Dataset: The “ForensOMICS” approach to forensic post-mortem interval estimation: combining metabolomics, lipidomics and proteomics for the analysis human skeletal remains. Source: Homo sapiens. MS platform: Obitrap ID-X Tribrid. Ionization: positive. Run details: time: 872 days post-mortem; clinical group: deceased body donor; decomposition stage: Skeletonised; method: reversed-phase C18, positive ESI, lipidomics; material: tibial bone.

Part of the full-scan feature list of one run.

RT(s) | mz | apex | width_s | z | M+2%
477 | 841.5234 | 9.3e5 | 13 | - | -
477 | 751.5533 | 8.9e5 | 5 | - | -
477 | 599.3795 | 7.2e5 | 5 | - | -
477 | 881.1157 | 6.9e5 | 7 | - | -
477 | 807.5445 | 6.7e5 | 5 | - | -
478 | 773.5373 | 2.7e6 | 7 | 1 | -
478 | 848.6596 | 2.6e6 | 4 | 1 | -
478 | 781.6662 | 1.8e6 | 5 | 1 | -
478 | 797.6535 | 1.5e6 | 4 | - | -
478 | 817.6434 | 1.5e6 | 6 | - | -
478 | 731.4908 | 1.3e6 | 5 | - | -
478 | 1038.7762 | 9.8e5 | 16 | - | -
478 | 910.1231 | 9.4e5 | 8 | - | -
478 | 721.5063 | 8.9e5 | 7 | - | -
478 | 1029.7890 | 8.4e5 | 8 | - | -
478 | 685.5422 | 8.1e5 | 3 | - | -
478 | 1010.8547 | 8.1e5 | 5 | - | -
478 | 729.5934 | 7.9e5 | 21 | - | -
478 | 856.6794 | 7.0e5 | 10 | - | -
479 | 880.6855 | 2.6e6 | 20 | 1 | -
479 | 825.6974 | 1.3e6 | 15 | - | -
479 | 684.5398 | 9.4e5 | 3 | - | -
479 | 709.9467 | 8.6e5 | 9 | - | -
479 | 771.6391 | 8.1e5 | 3 | - | -
479 | 775.9859 | 7.9e5 | 11 | - | -
479 | 932.1370 | 7.9e5 | 3 | - | -
479 | 768.5932 | 6.3e5 | 4 | - | -
479 | 643.4057 | 9.4e5 | 14 | - | -
479 | 983.7099 | 9.4e5 | 28 | - | -
479 | 742.6181 | 7.4e5 | 7 | - | -
479 | 584.4366 | 7.0e5 | 10 | - | -
479 | 866.5991 | 6.7e5 | 6 | - | -
479 | 779.6530 | 6.2e5 | 3 | - | -
480 | 842.6701 | 1.4e6 | 10 | - | -
480 | 844.5854 | 1.1e6 | 6 | - | -
480 | 601.4696 | 5.6e5 | 11 | - | -
480 | 807.6817 | 1.9e6 | 9 | 1 | -
480 | 827.6787 | 1.8e6 | 11 | - | -
480 | 1012.7794 | 8.5e5 | 16 | 1 | -
480 | 1170.8553 | 7.9e5 | 10 | - | -
